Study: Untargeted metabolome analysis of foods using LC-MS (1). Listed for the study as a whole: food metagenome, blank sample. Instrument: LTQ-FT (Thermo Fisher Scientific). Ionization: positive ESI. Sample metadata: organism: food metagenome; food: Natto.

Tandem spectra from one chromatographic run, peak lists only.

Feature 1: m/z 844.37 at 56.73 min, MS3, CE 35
#m/z	intensidad
257.996	78
296.316	112
308.242	31
329.285	39
414.212	32
543.729	81
569.532	28
571.091	68
572.543	48
600.275	53
613.388	49
614.495	48
629.632	103
651.416	128
658.312	146
671.850	122
682.161	47
688.351	94
715.459	633
727.579	185
731.193	44
742.468	79
745.547	604
768.198	98
800.077	348
800.836	60
816.458	1000
826.502	773

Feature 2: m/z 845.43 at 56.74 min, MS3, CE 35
#m/z	intensidad
367.971	79
382.848	40
401.047	54
415.315	45
445.358	41
587.281	103
614.250	67
629.066	68
658.323	43
659.445	187
689.574	125
696.375	37
697.561	40
715.669	192
716.612	485
732.447	57
742.943	256
745.256	48
746.437	233
752.491	64
799.273	41
800.554	234
801.548	38
816.179	40
817.396	581
826.571	247
827.545	1000
828.533	44

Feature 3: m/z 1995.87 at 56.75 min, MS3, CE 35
#m/z	intensidad
1830.249	10
1934.546	15
1935.865	17
1937.129	119
1943.517	16
1949.613	34
1955.084	42
1960.346	72
1967.583	36
1968.386	18
1974.528	65
1976.476	184
1980.625	26
1982.279	20
1984.571	1000
1985.490	17
1986.725	145
1988.236	40
1990.423	22
1991.557	240

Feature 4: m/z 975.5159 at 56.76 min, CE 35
#m/z	intensidad
600.214	102
601.300	40
615.441	28
658.291	48
688.308	49
689.212	29
703.310	32
713.453	37
714.736	29
730.758	54
731.419	281
732.331	151
742.334	34
745.210	69
746.124	75
748.064	55
799.569	42
816.285	108
817.381	86
819.351	30
826.463	110
827.469	145
844.377	1000
845.344	559
858.658	38
956.904	37
957.648	108
958.612	144

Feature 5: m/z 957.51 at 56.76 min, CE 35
#m/z	intensidad
383.942	252
439.090	1000
496.279	174
539.397	448
544.296	329
592.628	288
617.310	306
621.525	192
643.412	252
672.574	204
716.488	240
730.250	409
738.596	386
754.430	390
755.356	511
765.719	483
807.344	529
825.533	317
826.295	652
841.636	228
844.538	569
845.448	220
855.589	462
860.188	216
900.556	406
913.699	349
939.409	397
940.044	243

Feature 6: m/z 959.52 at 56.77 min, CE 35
#m/z	intensidad
329.242	210
365.224	109
439.934	1000
451.260	383
480.673	274
642.018	136
683.285	415
689.243	203
697.690	115
747.582	126
761.272	167
789.123	135
794.604	199
808.840	268
809.504	193
812.557	139
818.180	237
842.559	157
844.780	321
845.618	488
846.360	543
860.614	241
887.498	414
912.642	195
914.688	403
931.431	140
940.775	299
941.424	654

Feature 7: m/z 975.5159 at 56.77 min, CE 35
#m/z	intensidad
573.445	39
600.422	82
601.322	95
689.376	73
690.521	73
715.402	63
731.573	79
732.412	238
733.281	292
746.319	82
749.387	85
771.059	41
800.907	51
816.736	50
817.438	91
818.499	94
827.457	73
828.438	70
844.656	208
845.413	530
846.409	1000
859.408	56
887.353	51
896.250	40
906.539	78
907.237	44
958.893	110
959.507	172

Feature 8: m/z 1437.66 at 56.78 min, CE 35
#m/z	intensidad
431.968	107
492.330	47
566.417	59
616.330	115
642.254	92
642.982	50
704.402	56
705.392	169
853.981	89
889.380	62
968.276	60
1055.647	59
1057.466	186
1101.597	42
1145.371	86
1156.580	154
1172.335	110
1173.631	537
1174.521	1000
1175.597	336
1224.665	118
1271.608	104
1307.598	47
1316.239	155
1324.509	77
1349.705	160
1380.486	75
1391.734	56

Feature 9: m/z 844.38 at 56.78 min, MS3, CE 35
#m/z	intensidad
230.007	25
437.411	27
444.172	43
457.918	31
481.194	38
523.478	18
527.649	43
565.381	77
613.484	43
629.706	95
632.165	15
660.579	30
686.253	78
688.424	180
697.367	94
715.536	565
727.528	97
728.193	43
731.494	210
745.626	125
773.694	38
798.724	55
799.348	266
800.987	29
816.531	367
826.627	1000

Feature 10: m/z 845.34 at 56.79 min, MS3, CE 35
#m/z	intensidad
420.586	122
543.313	105
600.325	119
601.196	83
614.010	97
617.312	124
658.368	166
659.472	236
688.936	103
698.659	122
715.552	260
716.544	546
727.539	106
728.511	98
729.306	82
731.383	176
745.199	98
746.220	221
751.284	163
768.488	91
769.776	108
773.735	115
799.381	95
800.503	265
816.733	528
817.546	819
826.428	946
827.531	1000

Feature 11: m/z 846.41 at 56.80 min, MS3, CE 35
#m/z	intensidad
258.254	112
433.289	118
504.549	137
541.261	86
542.224	116
576.453	78
588.526	181
589.362	75
642.510	185
658.190	113
659.427	121
660.542	144
689.435	178
690.248	204
711.180	92
715.020	298
716.369	215
717.579	492
728.429	141
729.677	122
730.595	95
743.167	161
747.613	221
801.410	1000
817.982	317
818.608	534
827.308	433
828.520	864

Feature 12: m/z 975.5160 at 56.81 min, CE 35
#m/z	intensidad
457.371	59
501.171	33
562.194	49
575.454	30
600.339	62
601.213	36
615.230	70
659.397	62
688.412	52
704.429	33
715.712	42
731.330	265
732.396	115
745.204	58
746.466	96
748.322	73
749.390	37
752.305	36
816.323	65
817.395	70
826.459	84
827.493	69
844.334	1000
845.483	713
859.322	35
940.542	27
957.470	219
958.507	185

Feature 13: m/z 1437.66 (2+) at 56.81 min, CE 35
#m/z	intensidad
1750.989	124
1860.193	27
1862.311	138
1867.328	114
1885.953	23
1889.699	66
1897.539	109
1901.057	34
1912.258	85
1918.819	63
1928.379	36
1935.160	239
1938.613	184
1945.739	28
1947.797	126
1949.360	54
1957.174	1000
1958.055	136
1962.598	331
1964.515	234
1976.568	60
1977.822	321
1981.402	64
1985.243	62
1989.376	364
1991.141	26
1993.576	40
1994.343	20

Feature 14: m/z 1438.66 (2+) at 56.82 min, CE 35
#m/z	intensidad
1027.236	38
1174.556	63
1175.523	71
1852.343	69
1861.531	83
1867.906	69
1909.493	316
1922.834	235
1928.439	43
1935.302	312
1938.815	1000
1940.735	116
1945.191	85
1946.775	45
1948.893	42
1951.278	39
1956.988	42
1962.083	202
1964.257	116
1965.255	61
1979.117	896
1980.207	626
1980.924	713
1983.051	260
1987.022	263
1988.333	107
1995.544	421
1999.575	71

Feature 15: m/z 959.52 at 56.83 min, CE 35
#m/z	intensidad
277.283	231
447.981	229
503.294	234
558.325	363
650.192	277
659.475	311
663.163	247
681.454	318
686.513	450
699.070	570
723.866	581
741.419	209
748.518	210
804.101	264
810.407	368
812.646	667
828.340	739
837.438	440
849.621	329
850.615	285
853.041	395
868.748	284
870.561	401
897.685	261
914.484	401
926.636	651
941.388	1000
942.528	625

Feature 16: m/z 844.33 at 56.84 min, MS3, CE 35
#m/z	intensidad
600.632	260
614.227	135
628.915	116
640.355	40
658.499	125
688.538	36
712.949	96
715.543	751
745.351	289
751.536	49
796.338	68
800.482	468
816.424	1000
826.493	688

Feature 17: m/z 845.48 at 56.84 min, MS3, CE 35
#m/z	intensidad
414.770	99
582.259	173
588.012	164
614.380	165
630.385	140
640.529	109
659.009	141
659.681	121
673.868	75
687.342	100
696.500	106
701.490	104
704.513	126
715.336	126
716.513	222
732.366	250
743.217	277
746.038	232
752.401	146
769.445	105
772.372	188
800.610	248
801.487	68
810.482	197
816.367	88
817.423	935
826.131	134
827.530	1000

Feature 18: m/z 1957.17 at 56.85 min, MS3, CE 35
#m/z	intensidad
1403.871	10
1810.399	112
1815.853	154
1828.390	11
1839.195	19
1848.556	81
1867.120	33
1871.181	13
1872.355	794
1873.600	149
1889.573	36
1899.093	18
1914.317	23
1920.304	14
1923.604	45
1932.990	759
1934.532	15
1936.338	24
1938.724	30
1940.733	805
1945.773	1000
1947.752	73
1948.689	20
1949.759	140
1951.396	74
1953.262	20

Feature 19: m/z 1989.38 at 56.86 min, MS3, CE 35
#m/z	intensidad
1720.746	89
1831.183	172
1849.530	56
1857.815	272
1861.237	367
1864.534	195
1875.331	212
1888.535	60
1893.527	55
1896.505	42
1902.346	58
1916.860	52
1922.958	55
1923.928	257
1933.305	173
1947.380	312
1959.183	711
1965.606	256
1967.113	100
1968.391	184
1972.936	148
1976.566	37
1977.251	134
1978.989	49
1980.428	113
1986.312	821
1987.722	425
1989.351	1000

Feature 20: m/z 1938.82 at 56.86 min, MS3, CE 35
#m/z	intensidad
1758.274	99
1800.094	20
1827.529	16
1840.129	54
1850.014	85
1854.245	14
1865.065	26
1868.114	17
1884.696	20
1888.802	26
1890.156	10
1896.669	11
1898.080	37
1902.257	70
1907.622	11
1917.989	11
1918.700	13
1922.470	15
1924.996	216
1928.957	14
1930.408	1000
1932.241	54
1934.138	125
1935.897	12

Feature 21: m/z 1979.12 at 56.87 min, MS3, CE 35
#m/z	intensidad
1838.306	124
1866.012	915
1879.289	28
1888.637	80
1893.732	87
1905.565	50
1909.704	64
1912.294	108
1917.549	53
1922.122	232
1923.399	120
1927.103	64
1928.981	81
1931.302	28
1939.589	130
1940.498	89
1942.422	166
1947.023	109
1950.019	323
1951.295	153
1956.628	125
1958.332	1000
1959.667	40
1967.238	468
1969.518	81
1971.268	92
1972.430	57
1973.716	705

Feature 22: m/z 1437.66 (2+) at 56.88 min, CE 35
#m/z	intensidad
1174.566	161
1721.087	88
1867.341	136
1875.206	49
1890.217	37
1903.006	51
1906.393	32
1925.320	37
1932.472	45
1934.279	43
1936.984	194
1946.184	84
1951.423	205
1956.508	200
1960.759	120
1968.370	495
1970.094	162
1974.871	1000
1981.557	214
1985.450	132
1987.556	70
1988.794	285
1989.594	294
1991.629	525
1993.973	46
1995.387	288
1997.997	744
1999.750	41

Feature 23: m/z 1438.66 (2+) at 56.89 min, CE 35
#m/z	intensidad
1173.694	17
1174.605	25
1175.520	33
1608.865	15
1752.748	30
1804.444	16
1874.077	132
1877.076	20
1918.388	158
1931.909	19
1938.253	144
1940.818	89
1947.285	14
1957.431	53
1962.728	162
1966.091	206
1966.932	18
1970.505	25
1972.818	154
1974.796	14
1975.499	41
1978.772	14
1984.772	42
1986.251	181
1992.259	1000
1993.829	51
1997.823	30
1998.462	50

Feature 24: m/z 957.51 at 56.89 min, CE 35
#m/z	intensidad
343.180	219
360.091	175
495.102	240
498.353	371
586.641	367
631.308	674
649.707	191
654.914	407
658.467	311
713.445	248
792.866	479
794.390	251
808.570	497
811.043	452
822.187	292
826.551	1000
837.477	353
844.452	835
856.335	328
859.464	601
882.225	503
885.175	926
893.716	285
897.634	276
916.788	644
919.438	933
933.845	903
934.907	453

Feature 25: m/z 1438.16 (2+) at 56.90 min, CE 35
#m/z	intensidad
978.310	38
1078.273	34
1174.498	99
1175.368	109
1861.946	69
1889.129	83
1896.636	247
1909.666	139
1914.403	64
1921.740	45
1932.614	670
1933.806	92
1946.480	53
1964.154	136
1969.385	42
1971.292	31
1971.906	59
1973.085	246
1979.156	83
1980.238	94
1983.488	1000
1984.819	43
1985.787	92
1986.427	967
1989.053	83
1990.974	77
1995.978	220
1997.912	534

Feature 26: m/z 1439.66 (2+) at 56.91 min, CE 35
#m/z	intensidad
1598.149	85
1766.555	46
1792.763	142
1833.122	914
1853.615	106
1876.941	1000
1887.779	55
1903.449	83
1904.136	109
1913.681	112
1916.096	147
1927.888	126
1930.796	306
1944.663	168
1945.674	456
1947.534	84
1949.835	976
1956.579	102
1962.663	342
1965.785	234
1970.026	736
1971.283	235
1974.510	193
1976.949	260
1978.238	355
1990.097	63
1996.061	399
1999.237	460

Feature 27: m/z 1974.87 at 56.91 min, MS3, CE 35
#m/z	intensidad
1757.242	36
1774.652	16
1809.826	19
1819.344	35
1823.912	15
1840.795	26
1863.219	11
1871.714	13
1876.143	11
1877.114	258
1884.078	12
1886.146	42
1894.342	373
1899.794	20
1914.500	12
1917.850	61
1934.287	26
1934.982	114
1940.239	77
1943.099	1000
1947.886	499
1948.783	26
1951.250	23
1952.329	30
1961.804	56
1966.805	15
1970.131	193
1971.246	34

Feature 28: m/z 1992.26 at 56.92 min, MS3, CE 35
#m/z	intensidad
1806.628	145
1812.532	94
1813.846	64
1870.510	29
1886.760	151
1893.062	304
1909.465	43
1912.910	144
1915.563	70
1918.928	82
1929.697	212
1934.895	44
1940.043	52
1942.318	170
1955.648	61
1959.920	940
1960.775	42
1962.723	224
1965.482	1000
1972.983	176
1974.949	97
1976.623	70
1981.910	60
1983.031	93
1986.038	38
1987.120	29
1988.181	750
1989.962	203

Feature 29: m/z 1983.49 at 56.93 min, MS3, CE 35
#m/z	intensidad
1822.638	137
1851.284	26
1859.107	38
1873.287	12
1883.293	39
1884.125	20
1885.115	25
1898.268	24
1904.325	264
1910.733	57
1921.554	130
1929.062	20
1938.924	411
1946.018	14
1946.902	541
1948.525	22
1952.331	16
1957.609	394
1961.617	159
1964.345	201
1964.955	298
1965.852	1000
1968.091	30
1971.417	287
1973.291	253
1977.454	49
1979.309	16
1980.680	344

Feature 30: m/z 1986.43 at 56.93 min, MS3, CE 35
#m/z	intensidad
1833.760	77
1875.787	389
1882.571	80
1894.700	79
1900.024	80
1907.853	45
1910.118	306
1927.306	255
1928.021	192
1929.547	91
1934.834	93
1937.615	245
1940.341	69
1943.599	44
1945.733	77
1950.785	229
1952.888	515
1954.304	45
1962.244	558
1963.232	166
1965.937	123
1967.342	1000
1970.932	51
1972.875	46
1974.477	147
1978.080	637
1979.172	56
1984.799	65
